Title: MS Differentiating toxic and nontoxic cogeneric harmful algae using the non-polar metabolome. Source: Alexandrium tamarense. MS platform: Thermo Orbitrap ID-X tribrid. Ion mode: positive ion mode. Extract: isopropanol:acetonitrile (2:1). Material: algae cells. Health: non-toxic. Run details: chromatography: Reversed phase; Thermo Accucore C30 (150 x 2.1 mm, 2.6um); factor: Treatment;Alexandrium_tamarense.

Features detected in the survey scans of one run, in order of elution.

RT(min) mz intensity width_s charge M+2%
4.40 715.566 2.3e6 5 1 11
4.40 385.274 1.7e6 4 1 -
4.40 894.682 1.2e6 4 1 17
4.40 935.553 8.2e5 5 1 -
4.40 814.635 7.7e5 6 1 24
4.40 695.504 7.5e5 3 1 18
4.40 803.483 6.4e5 6 1 27
4.40 786.603 4.1e5 4 - -
4.40 1443.047 3.5e5 3 1 56
4.41 751.470 1.5e6 6 1 15
4.41 698.539 1.3e6 5 1 11
4.42 1297.955 1.5e6 4 1 43
4.42 371.316 9.7e5 15 1 -
4.42 173.449 3.6e5 4 - -
4.42 509.504 3.2e5 3 - -
4.42 592.650 1.6e6 4 1 13
4.42 1325.003 8.3e5 3 1 32
4.42 932.661 6.5e5 4 1 14
4.43 563.467 1.6e6 6 1 -
4.43 965.600 1.4e6 4 1 21
4.43 677.619 7.9e5 3 1 -
4.43 392.288 7.5e5 28 1 -
4.43 1002.739 4.3e5 4 1 -
4.43 653.436 4.0e5 3 1 -
4.43 1303.021 3.5e5 4 1 48
4.44 569.435 2.4e6 4 1 8
4.44 608.525 2.0e6 5 1 7
4.44 545.456 1.2e6 6 1 -
4.44 635.572 8.4e5 4 1 -
4.44 574.510 6.7e5 2 - -
4.44 761.677 6.4e5 5 1 -
4.44 691.635 4.8e5 4 1 -
4.44 540.535 4.7e5 6 1 -
4.44 657.544 3.7e5 3 - -
4.45 1147.909 2.6e6 4 1 33
4.45 656.540 5.3e5 4 - -
4.45 670.556 3.6e5 4 1 -
4.46 766.559 2.6e6 4 1 10
4.46 1365.055 7.0e5 4 1 50
4.46 774.573 5.6e5 4 1 -
4.46 601.423 4.5e5 5 1 -
4.46 920.697 3.9e5 4 1 -
4.47 733.645 1.1e6 5 1 -
4.47 1174.956 9.5e5 5 1 44
4.47 494.566 9.1e5 5 1 -
4.47 1180.021 7.6e5 4 1 33
4.47 848.625 6.5e5 3 1 -
4.47 706.541 6.2e5 3 - -
4.47 1567.116 6.1e5 3 1 51
4.47 691.562 6.1e5 3 - -
4.47 1098.715 5.6e5 5 1 -
4.47 941.527 4.3e5 3 1 -
4.47 607.504 3.7e5 4 - -
4.47 749.533 3.7e5 3 1 -
4.47 577.519 3.6e5 5 1 -
4.48 771.573 1.4e6 4 1 28
4.48 819.513 5.3e5 4 1 -
4.49 1202.003 5.1e5 3 - -
4.49 873.607 4.6e5 6 - -
4.49 872.604 4.2e5 8 - -
4.50 656.525 2.1e6 3 1 14
4.50 846.609 9.9e5 5 1 -
4.50 606.509 9.9e5 3 1 -
4.50 661.480 6.9e5 3 1 -
4.50 851.564 5.8e5 3 1 -
4.50 611.465 4.3e5 3 - -
4.51 668.525 9.7e5 4 1 -
4.51 1224.971 8.0e5 3 1 48
4.51 1197.924 5.4e5 3 1 31
4.51 1099.674 4.3e5 7 1 49
4.51 618.509 4.3e5 4 1 -
4.51 592.494 4.0e5 3 - -
4.51 338.342 3.8e5 31 1 -
4.51 694.541 3.1e5 4 1 -
4.52 651.439 1.9e6 6 - -
4.52 657.520 9.3e5 3 1 -
4.52 569.456 5.5e5 3 1 -
4.52 313.274 5.2e5 6 - -
4.53 369.352 1.3e6 7 1 -
4.54 595.472 2.2e6 5 1 14
4.54 1221.924 2.1e6 5 1 28
4.54 311.237 5.3e5 4 - -
4.54 725.518 4.8e5 6 1 -
4.54 1463.092 4.5e5 4 1 66
4.54 751.588 4.1e5 4 - -
4.54 1242.984 4.0e5 6 1 62
4.54 682.541 1.9e6 4 1 -
4.54 652.442 8.8e5 6 1 -
4.54 1363.061 3.6e5 4 1 -
4.55 850.617 3.0e6 4 1 16
4.55 720.562 2.8e6 4 1 10
4.55 1250.950 5.5e5 5 - -
4.55 587.467 5.2e5 6 - -
4.55 173.449 5.1e5 6 - -
4.55 569.456 3.6e5 2 - -
4.56 848.588 8.6e5 3 1 -
4.56 750.586 8.4e5 4 - -
4.56 660.577 5.6e5 4 1 -
4.56 790.559 4.4e5 3 - -
4.56 674.516 3.4e5 6 1 -
4.56 919.607 3.4e5 3 - -
4.57 921.574 9.9e5 5 1 19
4.57 703.452 5.2e5 6 1 -
4.57 1072.307 3.8e5 3 1 73
4.57 714.603 3.2e5 4 1 -
4.58 424.451 1.9e6 6 1 6
4.60 756.598 4.4e5 4 1 -
4.60 1364.008 3.3e5 3 1 -
4.60 431.384 3.3e5 13 - -
4.61 610.184 1.8e6 4 1 25
4.61 717.651 1.3e6 4 1 13
4.62 774.609 1.3e6 4 1 13
4.63 754.619 1.5e6 5 1 14
4.63 780.635 1.3e6 4 1 16
4.63 661.480 1.2e6 5 1 12
4.63 684.556 9.3e5 4 1 12
4.63 1134.640 5.7e5 5 1 28
4.63 644.525 4.6e5 4 1 -
4.63 474.452 3.4e5 3 1 -
4.65 756.556 2.8e6 5 1 15
4.65 784.588 1.0e6 4 1 16
4.65 761.512 8.0e5 4 1 19
4.65 797.589 6.8e5 4 1 12
4.66 632.525 1.6e6 6 1 8
4.66 637.480 5.0e5 4 1 10
4.66 479.392 4.7e5 11 1 -
4.66 759.567 4.1e5 4 1 13
4.67 760.588 2.7e6 4 1 16
4.67 737.512 2.4e6 4 1 14
4.68 450.467 4.8e5 4 1 -
4.69 691.599 5.4e5 5 1 11
4.69 1341.034 3.1e5 3 1 47
4.70 691.635 1.5e6 4 1 11
4.70 705.651 8.7e5 4 1 14
4.70 648.568 3.2e5 4 1 -
4.71 649.588 2.3e6 4 1 11
4.71 1138.956 1.6e6 4 1 32
4.71 1230.035 7.0e5 3 1 34
4.71 413.266 5.5e5 13 1 -
4.71 1208.053 5.5e5 3 1 31
4.71 495.441 4.5e5 4 1 -
4.71 1057.663 4.0e5 7 - -
4.71 907.522 3.8e5 5 1 35
4.72 949.605 1.7e6 4 1 21
4.72 1076.635 4.8e5 7 1 27
4.73 1047.877 3.1e6 4 1 25
4.73 530.478 7.3e5 4 1 -
4.73 1036.710 5.0e5 4 1 -
4.74 1057.000 3.5e5 4 1 33
4.75 987.904 7.7e5 4 1 30
4.77 1027.654 1.2e6 5 1 35
4.77 843.755 1.1e6 6 1 22
4.77 780.575 8.6e5 4 1 9
4.77 1123.909 5.3e5 3 1 40
4.77 590.535 3.3e5 3 - -
4.77 475.460 1.7e6 5 1 6
4.77 497.515 1.4e6 4 1 7
4.77 526.567 1.3e6 4 1 6
4.77 993.053 1.1e6 3 1 17
4.77 511.531 7.0e5 4 1 -
4.77 1041.953 4.6e5 4 1 -
4.77 1007.069 3.9e5 3 1 33
4.77 830.651 3.9e5 4 1 27
4.77 571.472 3.5e5 6 - -
4.77 949.569 3.5e5 7 1 -
4.78 710.572 2.7e6 4 1 12
4.78 880.666 2.3e6 6 1 21
4.78 777.549 1.0e6 4 1 17
4.78 1063.935 7.2e5 3 1 28
4.78 1117.985 7.0e5 3 1 38
4.78 634.541 6.9e5 4 1 14
4.78 617.551 4.8e5 4 1 -
4.78 688.551 4.4e5 4 1 -
4.78 568.614 4.1e5 4 1 -
4.79 1199.940 6.7e5 4 1 36
4.79 589.483 5.8e5 6 1 -
4.79 1275.971 5.0e5 3 1 51
4.79 789.564 4.9e5 4 1 -
4.79 811.546 4.1e5 5 - -
4.80 1203.029 7.6e5 3 1 39
4.80 616.551 4.3e5 4 - -
4.80 837.553 4.2e5 4 1 -
4.80 703.470 3.1e5 4 1 -
4.81 786.601 1.6e6 5 1 13
4.81 566.598 9.2e5 2 - -
4.81 580.614 5.5e5 4 - -
4.81 1217.045 3.5e5 2 - -
4.82 1268.956 8.5e5 4 1 42
4.82 1349.943 8.5e5 3 1 50
4.82 1344.987 6.1e5 4 1 57
4.82 637.481 3.9e5 5 - -
4.82 1137.906 3.9e5 6 - -
4.82 1778.371 3.5e5 4 1 79
4.83 1273.911 1.4e6 3 1 38
4.83 723.531 7.6e5 7 - -
4.83 694.496 5.2e5 6 - -
4.83 749.668 4.0e5 6 - -
4.85 1325.900 6.6e5 3 1 59
4.85 607.390 4.2e5 4 1 -
4.85 791.549 3.8e5 9 - -
4.85 753.423 3.7e5 4 - -
4.86 747.662 2.6e6 6 1 -
4.86 1398.989 1.9e6 6 1 56
4.86 1141.940 1.5e6 4 1 29
4.86 1369.938 1.4e6 4 - -
4.86 792.606 9.5e5 6 - -
4.86 793.609 9.0e5 5 - -
4.86 706.496 8.3e5 5 1 -
4.86 906.682 6.6e5 7 1 -
4.86 722.510 5.4e5 7 1 -
4.86 1356.943 4.1e5 3 1 -
4.86 567.602 3.9e5 6 - -
4.86 777.569 3.6e5 6 - -
4.87 722.527 1.3e6 7 - -
4.87 711.522 1.2e6 7 1 -
4.87 1299.927 7.2e5 4 1 39
4.87 173.448 7.1e5 4 - -
4.87 1384.974 5.8e5 4 1 54
4.87 808.630 4.1e5 6 1 -
4.87 1294.971 3.8e5 5 1 -
4.88 701.410 3.9e5 4 1 -
4.88 1383.953 3.2e5 6 - -
4.88 695.500 3.1e5 6 - -
4.89 758.572 2.7e6 4 1 11
4.89 721.507 9.8e5 8 - -
4.89 1422.022 4.6e5 3 - -
4.91 763.527 5.8e5 4 - -
4.92 560.467 4.4e5 5 - -
4.93 732.556 5.1e5 5 1 -
4.94 731.666 3.4e5 4 1 -
4.94 565.423 3.2e5 4 - -
4.96 778.559 5.9e5 4 1 -
4.97 870.682 2.0e6 4 1 17
4.97 582.509 2.0e6 5 1 8
4.97 478.389 1.5e6 17 - -
4.97 405.213 3.7e5 20 - -
4.98 587.465 1.6e6 4 1 8
4.98 848.539 3.7e5 6 1 12
4.99 907.713 5.0e5 4 1 16
5.00 479.493 2.2e6 5 1 6
5.00 580.614 1.1e6 6 1 8
5.00 826.557 7.1e5 6 1 13
5.00 416.373 5.8e5 17 - -
5.00 566.598 1.6e6 6 1 8
5.01 682.541 2.7e6 5 1 10
5.01 656.525 1.3e6 6 1 11
5.01 661.480 6.9e5 6 1 14
5.01 770.651 6.7e5 5 1 15
5.02 687.496 1.1e6 5 1 14
5.02 710.572 5.7e5 4 1 11
5.03 436.342 1.5e6 20 1 -
5.04 492.405 7.9e5 21 1 -
5.04 735.727 4.4e5 5 1 16
5.04 684.556 3.2e5 9 - -
5.05 479.392 5.0e5 16 - -
5.06 996.792 3.4e5 4 1 15
5.08 637.480 1.6e6 5 1 11
5.08 588.499 9.2e5 7 1 7
5.08 630.546 4.0e5 7 1 -
5.08 692.619 3.6e5 4 1 11
5.09 632.525 2.9e6 5 1 10
5.09 660.556 4.6e5 4 1 11
5.09 393.298 3.2e5 19 - -
5.11 696.650 6.8e5 4 1 14
5.12 413.266 8.0e5 21 1 -
5.12 705.614 5.4e5 5 1 15
5.15 620.682 8.5e5 6 1 9
5.15 800.617 5.6e5 6 1 16
5.16 572.525 4.3e5 4 - -
5.17 658.541 4.4e5 8 1 18
5.19 761.677 9.7e5 6 1 18
5.19 663.454 5.8e5 6 1 -
5.19 784.588 5.2e5 5 1 17
5.19 709.515 3.7e5 6 1 -
5.19 693.578 3.6e5 5 1 -
5.20 1263.737 4.7e5 6 1 36
5.22 741.575 1.4e6 4 1 9
5.22 952.766 5.2e5 5 1 21
5.23 1056.786 5.3e5 4 1 26
5.23 655.538 4.2e5 3 1 -
5.23 1014.739 3.7e5 3 1 18
5.23 1070.802 3.7e5 4 1 28
5.24 582.593 1.1e6 4 1 -
5.24 986.708 4.6e5 6 1 -
5.24 764.651 3.6e5 5 1 -
5.24 624.640 2.1e6 4 1 8
5.24 638.656 1.9e6 4 1 10
5.24 794.591 7.8e5 3 1 -
5.24 681.468 4.5e5 4 1 -
5.24 633.557 4.3e5 4 1 -
5.24 521.456 4.1e5 2 - -
5.24 566.514 3.8e5 4 - -
5.25 537.535 2.6e6 4 1 8
5.25 636.556 2.1e6 4 1 12
5.25 1068.669 1.9e6 4 1 25
5.25 928.663 9.6e5 4 1 24
5.25 590.514 7.9e5 4 1 -
5.25 629.454 6.6e5 4 1 9
5.26 573.488 1.6e6 4 1 11
5.26 998.646 1.0e6 2 1 33
5.26 562.483 6.2e5 4 1 -
5.26 538.483 3.9e5 4 1 -
5.27 591.498 2.5e6 4 1 9
5.27 313.274 6.8e5 4 - -
5.27 335.258 5.9e5 4 1 -
5.27 522.597 5.9e5 6 - -
5.27 953.575 3.4e5 8 - -
5.28 1545.087 1.0e6 3 1 73
5.28 1815.212 8.6e5 3 1 -
5.28 982.627 6.8e5 8 1 30
5.29 1500.029 1.8e6 3 1 76
5.29 955.598 1.1e6 8 1 -
5.29 1482.019 7.0e5 4 1 98
5.29 1587.134 5.1e5 4 1 65
5.29 523.601 3.4e5 6 - -
5.30 1907.177 9.6e5 6 1 33
5.30 1024.674 3.8e5 3 1 -
5.31 894.528 2.0e6 5 1 -
5.31 792.575 1.2e6 5 1 -
5.31 1817.060 6.5e5 3 - -
5.31 1088.833 6.3e5 5 1 -
5.31 933.516 6.0e5 7 1 28
5.31 173.449 5.5e5 5 - -
5.31 799.605 3.8e5 5 - -
5.31 999.507 3.3e5 7 - -
5.31 631.240 3.1e5 4 - -
5.32 1840.050 1.5e6 4 1 -
5.32 954.595 1.5e6 7 - -
5.32 1905.172 7.1e5 4 1 -
5.32 659.572 6.6e5 5 1 -
5.32 1142.823 6.5e5 5 1 18
5.32 1055.656 5.2e5 4 1 -
5.32 1041.640 4.1e5 7 1 -
5.32 1866.132 4.0e5 5 1 -
5.32 801.607 3.8e5 7 - -
5.33 634.541 1.4e6 5 1 -
5.33 999.643 8.0e5 8 - -
5.33 887.569 6.5e5 7 1 27
5.33 934.520 5.7e5 6 - -
5.33 1863.125 5.3e5 3 1 97
5.33 1920.191 4.3e5 5 1 60
5.33 173.448 4.2e5 8 - -
5.34 1727.121 2.1e6 4 1 73
5.34 956.601 3.7e5 6 1 -
5.35 1276.850 3.8e5 5 1 -
5.36 840.573 5.1e5 4 1 -
5.36 760.588 2.6e6 5 1 15
5.36 1572.026 2.3e6 3 1 67
5.36 998.648 2.1e6 4 1 -
5.36 1013.668 3.7e5 7 - -
5.37 564.535 1.2e6 4 1 -
5.37 1595.102 7.4e5 4 1 88
5.37 1550.043 5.5e5 4 1 99
5.37 1376.882 4.7e5 5 1 39
5.37 1532.034 4.5e5 3 1 78
5.37 546.525 4.1e5 4 1 -
5.37 765.543 3.1e5 3 1 -
5.38 526.519 2.0e6 4 1 -
5.38 289.216 7.0e5 6 1 -
5.38 714.521 6.4e5 4 1 25
5.38 1637.149 4.6e5 3 1 58
5.38 731.484 4.0e5 8 1 -
5.38 788.619 3.2e5 4 1 -
5.39 756.635 1.8e6 6 1 12
5.39 679.470 6.9e5 8 1 -
5.39 908.740 5.7e5 4 1 -
5.39 685.551 5.0e5 4 - -
5.39 1834.060 4.9e5 6 1 -
5.39 632.561 4.1e5 4 1 -
5.39 686.555 4.0e5 3 - -
5.40 1299.047 5.0e5 6 1 50
5.40 385.274 4.4e5 6 1 -
5.41 313.274 2.8e6 5 1 -
5.41 623.503 1.5e6 5 1 11
5.41 881.542 6.4e5 3 - -
5.41 921.538 5.6e5 5 1 50
5.41 702.548 4.5e5 5 1 -
5.41 728.619 4.5e5 3 1 -
5.41 1653.144 3.5e5 4 1 -
5.41 938.540 3.4e5 4 - -
5.41 800.617 3.3e5 7 1 -
5.42 1566.039 1.6e6 4 1 68
5.42 1588.021 1.2e6 4 1 68
5.42 742.635 4.3e5 6 - -
5.42 998.622 3.1e5 4 1 -
5.43 947.514 2.5e6 5 1 22
5.43 1850.057 1.9e6 3 1 -
5.43 970.590 8.3e5 5 1 22
5.43 632.525 6.9e5 6 1 -
5.43 1611.097 6.3e5 4 1 80
5.43 1307.013 4.8e5 5 - -
5.43 173.449 4.5e5 5 - -
5.44 939.548 1.1e6 7 1 26
5.44 909.524 6.1e5 3 1 -
5.44 311.237 4.1e5 5 - -
5.45 868.535 1.8e6 4 1 -
5.45 779.565 1.1e6 4 1 13
5.45 693.614 6.5e5 5 1 -
5.45 882.546 4.4e5 4 - -
5.45 1587.045 4.0e5 3 1 -
